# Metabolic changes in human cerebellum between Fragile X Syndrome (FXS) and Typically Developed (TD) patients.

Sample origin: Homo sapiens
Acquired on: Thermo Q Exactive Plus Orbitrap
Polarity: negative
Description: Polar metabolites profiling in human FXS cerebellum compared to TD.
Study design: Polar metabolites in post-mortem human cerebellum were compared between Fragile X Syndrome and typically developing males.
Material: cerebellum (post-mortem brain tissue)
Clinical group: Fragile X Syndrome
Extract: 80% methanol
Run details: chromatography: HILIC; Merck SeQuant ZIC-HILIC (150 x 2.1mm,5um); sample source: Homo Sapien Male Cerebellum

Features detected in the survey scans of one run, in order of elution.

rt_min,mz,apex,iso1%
16.08,161.082,4.5e4,-
16.08,191.093,4.2e4,-
16.08,213.089,4.2e4,-
16.08,229.084,4.1e4,-
16.08,200.094,4.1e4,-
16.08,203.057,4.1e4,-
16.08,177.041,3.9e4,-
16.08,232.084,3.8e4,-
16.08,230.104,3.8e4,-
16.08,183.067,3.7e4,-
16.08,165.077,3.7e4,-
16.08,176.082,3.7e4,-
16.08,96.055,3.6e4,-
16.08,203.093,3.5e4,-
16.08,190.062,3.4e4,-
16.08,162.078,3.4e4,-
16.08,255.100,3.3e4,-
16.08,243.100,3.2e4,-
16.08,176.057,3.1e4,-
16.08,253.084,3.0e4,-
16.08,244.084,2.9e4,-
16.08,237.089,2.9e4,-
16.08,174.078,2.8e4,-
16.08,162.030,2.6e4,-
16.08,155.045,2.6e4,-
16.08,149.035,2.6e4,-
16.08,240.089,2.5e4,-
16.08,267.100,2.4e4,-
16.08,259.095,2.4e4,-
16.08,223.073,2.3e4,-
16.08,164.082,2.3e4,-
16.08,99.007,2.3e4,-
16.08,242.105,2.2e4,-
16.08,239.105,2.2e4,-
16.08,183.138,2.2e4,-
16.08,254.105,2.2e4,-
16.08,231.088,2.0e4,-
16.08,227.069,2.0e4,-
16.08,227.105,2.0e4,-
16.10,140.965,3.4e4,-
16.10,213.149,3.2e4,-
16.10,164.954,2.3e4,-
16.13,127.039,1.9e4,-
16.18,151.062,2.7e4,-
16.20,220.101,2.4e4,-
16.22,121.028,2.0e5,-
16.22,127.014,2.3e4,-
16.22,182.854,2.2e4,-
16.22,137.023,2.2e4,-
16.25,116.923,2.8e4,-
16.25,204.089,2.7e4,-
16.25,141.029,2.1e4,-
16.25,218.895,2.0e4,-
16.27,131.035,1.2e5,-
16.30,91.029,1.5e5,-
16.30,174.078,2.4e4,-
16.30,108.044,2.2e4,-
16.30,176.057,2.2e4,-
16.30,138.019,2.2e4,-
16.30,170.996,2.0e4,-
16.30,134.984,1.9e4,-
16.35,116.932,2.5e4,-
16.35,161.082,2.3e4,-
16.35,307.857,1.9e4,-
16.37,98.035,2.2e4,-
16.39,96.976,2.0e4,-
16.44,177.041,2.3e4,-
